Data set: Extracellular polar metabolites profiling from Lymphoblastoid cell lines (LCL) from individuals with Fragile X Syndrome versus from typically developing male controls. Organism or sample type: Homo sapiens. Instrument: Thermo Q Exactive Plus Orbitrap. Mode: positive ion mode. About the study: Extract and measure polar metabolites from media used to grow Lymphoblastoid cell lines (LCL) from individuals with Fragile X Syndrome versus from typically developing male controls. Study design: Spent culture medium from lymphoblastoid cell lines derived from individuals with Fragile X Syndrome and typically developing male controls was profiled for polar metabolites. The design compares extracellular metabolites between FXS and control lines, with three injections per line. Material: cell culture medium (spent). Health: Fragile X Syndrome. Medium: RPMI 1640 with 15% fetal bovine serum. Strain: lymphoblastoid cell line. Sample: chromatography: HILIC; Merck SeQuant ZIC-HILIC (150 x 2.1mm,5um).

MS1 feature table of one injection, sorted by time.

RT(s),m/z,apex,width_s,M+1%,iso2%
431,126.066,9.2e4,58,-,-
431,162.124,8.0e4,11,-,-
431,136.048,7.9e4,10,-,-
431,137.107,7.9e4,62,-,-
431,150.103,6.2e4,32,-,-
431,148.087,5.9e4,33,-,-
431,167.093,5.3e4,45,-,-
431,157.170,5.0e4,40,-,-
431,87.100,4.8e4,39,-,-
431,162.178,4.8e4,13,-,-
431,213.160,4.5e4,46,-,-
431,165.113,3.9e4,16,-,-
432,102.092,2.7e5,34,-,-
432,163.109,1.9e5,13,-,-
432,148.042,1.1e5,19,-,-
432,179.126,9.7e4,58,-,-
432,249.108,9.2e4,11,-,-
432,198.087,7.3e4,22,-,-
432,173.092,7.2e4,22,-,-
432,222.097,5.6e4,30,-,-
432,166.064,4.7e4,23,-,-
432,233.149,4.4e4,10,-,-
432,358.233,3.7e4,11,-,-
434,284.196,2.2e5,30,16,-
434,314.084,1.6e5,13,-,-
434,392.192,1.2e5,16,-,-
434,138.055,1.2e5,32,-,-
434,186.076,1.1e5,20,-,-
434,71.050,7.7e4,16,-,-
434,170.081,6.1e4,63,-,-
435,337.160,2.2e5,11,-,-
435,390.105,1.1e5,16,-,-
435,103.039,1.0e5,16,-,-
435,124.897,1.0e5,26,-,-
435,378.248,8.6e4,7,-,-
435,124.042,8.1e4,16,-,-
435,519.370,7.8e4,29,-,-
435,172.169,6.5e4,50,-,-
435,212.212,6.1e4,52,-,-
435,261.988,4.9e4,32,-,-
435,196.097,4.5e4,14,-,-
435,169.072,3.8e4,19,-,-
437,174.957,1.8e5,19,-,-
437,162.121,1.5e5,11,-,-
437,238.071,1.3e5,11,-,-
437,115.087,1.1e5,37,-,-
437,161.165,9.5e4,33,-,-
437,176.952,7.9e4,13,-,-
437,280.043,6.7e4,9,-,-
437,113.103,6.4e4,40,-,-
437,167.118,4.8e4,52,-,-
437,165.102,4.6e4,36,-,-
437,173.047,4.6e4,11,-,-
437,183.160,4.6e4,26,-,-
437,105.111,4.4e4,33,-,-
438,197.089,3.9e5,11,-,-
438,180.102,1.7e5,26,-,-
438,242.066,1.3e5,10,-,-
438,197.128,1.1e5,29,-,-
438,226.128,1.1e5,10,-,-
438,126.895,9.9e4,26,-,-
438,190.119,8.3e4,13,-,-
438,150.055,8.1e4,24,-,-
438,212.083,7.6e4,16,-,-
438,210.196,6.7e4,37,-,-
438,169.133,6.7e4,59,-,-
438,171.049,6.0e4,14,-,-
438,83.086,5.1e4,10,-,-
438,136.062,5.0e4,39,-,-
438,257.128,4.4e4,30,-,-
438,179.093,4.3e4,32,-,-
438,269.211,4.2e4,36,-,-
438,104.024,4.2e4,14,-,-
438,185.128,4.1e4,13,-,-
438,407.075,4.1e4,13,-,-
438,88.087,4.1e4,13,-,-
439,180.086,3.9e5,17,-,-
439,85.029,2.4e5,16,-,-
439,145.050,2.3e5,16,-,-
439,127.039,2.1e5,13,-,-
439,188.035,1.8e5,13,-,-
439,385.128,1.0e5,9,-,-
439,168.065,9.0e4,27,-,-
439,102.055,8.3e4,14,-,-
439,217.979,7.8e4,17,-,-
439,226.071,6.5e4,10,-,-
439,115.095,6.4e4,63,-,-
439,163.060,6.2e4,13,-,-
439,307.026,6.0e4,14,-,-
439,141.102,5.9e4,60,-,-
439,226.107,5.8e4,32,-,-
439,219.071,5.7e4,10,-,-
439,109.101,5.6e4,47,-,-
439,99.044,5.2e4,26,-,-
439,107.061,4.7e4,46,-,-
439,149.971,4.6e4,10,-,-
439,198.097,4.4e4,9,-,-
439,101.017,4.0e4,6,-,-
439,384.149,3.9e4,19,-,-
439,198.080,3.4e4,26,-,-
441,226.082,2.5e5,11,-,-
441,154.086,2.4e5,26,-,-
441,386.146,2.1e5,11,-,-
441,147.022,2.1e5,14,-,-
441,97.029,1.2e5,16,-,-
441,74.024,1.1e5,10,-,-
441,518.151,8.3e4,9,-,-
441,224.111,7.2e4,36,-,-
441,74.099,7.1e4,23,-,-
441,176.105,6.6e4,7,-,-
441,98.984,5.7e4,46,-,-
441,140.034,4.3e4,7,-,-
441,758.219,4.2e4,37,-,-
441,170.100,4.1e4,13,-,-
441,100.040,4.0e4,46,-,-
441,186.124,3.2e4,6,-,-
442,139.050,1.6e5,59,-,-
442,214.099,1.2e5,35,-,-
442,169.036,1.1e5,10,-,-
442,279.118,1.1e5,11,-,-
442,216.981,7.4e4,37,-,-
442,385.149,6.5e4,10,-,-
442,91.123,5.9e4,22,-,-
442,302.070,5.9e4,9,-,-
442,330.102,5.6e4,6,-,-
442,181.033,4.8e4,6,-,-
442,109.029,4.2e4,11,-,-
442,429.207,4.2e4,9,-,-
442,192.065,3.1e4,13,-,-
444,485.289,8.6e4,59,-,-
444,182.085,7.3e4,39,-,-
444,160.060,7.1e4,7,-,-
444,175.954,6.5e4,39,-,-
444,127.100,5.3e4,11,-,-
444,210.079,5.2e4,7,-,-
444,166.134,3.6e4,14,-,-
444,313.175,3.6e4,24,-,-
444,113.060,3.4e4,7,-,-
445,191.057,2.2e5,17,17,22
445,416.193,2.1e5,10,-,-
445,127.050,1.4e5,13,-,-
445,247.057,1.3e5,11,-,-
445,419.138,7.5e4,13,-,-
445,415.196,6.7e4,9,-,-
445,200.201,4.3e4,29,-,-
445,474.312,3.0e4,9,-,-
445,177.102,3.0e4,12,-,-
445,232.169,3.0e4,19,-,-
447,146.060,8.5e4,19,-,-
447,502.315,6.2e4,63,-,-
447,178.086,5.8e4,66,-,-
447,159.051,4.5e4,13,-,-
447,194.010,4.2e4,14,-,-
447,168.102,3.1e4,9,-,-
448,256.092,1.2e5,16,-,-
450,276.144,1.2e5,12,-,-
450,147.076,4.9e4,23,-,-
450,552.059,4.2e4,7,-,-
451,713.066,3.8e5,14,-,-
451,446.053,3.4e5,13,-,-
451,715.063,2.9e5,13,-,-
451,497.059,2.1e5,12,-,-
451,717.060,1.7e5,13,-,-
451,205.061,1.1e5,20,-,-
451,503.050,9.4e4,13,-,-
451,87.044,8.4e4,33,-,-
451,719.057,7.4e4,12,-,-
451,113.112,4.6e4,20,-,-
451,113.046,4.4e4,16,-,-
451,152.983,3.8e4,9,-,-
451,154.980,2.8e4,9,-,-
451,96.068,2.6e4,10,-,-
452,338.050,3.8e5,14,-,-
452,340.047,3.1e5,13,-,-
452,499.056,2.8e5,14,-,-
452,444.056,2.7e5,14,-,-
452,501.053,2.0e5,12,-,-
452,177.043,1.9e5,13,-,-
452,285.047,1.7e5,13,-,-
452,130.050,1.7e5,26,-,-
452,179.040,1.5e5,14,-,-
452,391.053,1.4e5,13,-,-
452,342.044,1.3e5,13,-,-
452,283.050,1.1e5,13,-,-
452,287.044,9.6e4,13,-,-
452,395.047,8.4e4,10,-,-
452,165.076,8.1e4,12,-,-
452,495.062,8.0e4,12,-,-
452,389.056,4.9e4,12,-,-
452,505.047,3.9e4,9,-,-
452,190.082,3.4e4,13,-,-
452,81.034,3.3e4,16,-,-
452,344.041,3.1e4,10,-,-
452,452.044,2.3e4,9,-,-
454,711.069,3.1e5,13,-,-
454,448.050,2.3e5,14,-,-
454,129.055,2.0e5,14,-,-
454,183.086,2.0e5,13,-,-
454,262.128,1.9e5,13,-,-
454,336.053,1.9e5,13,-,-
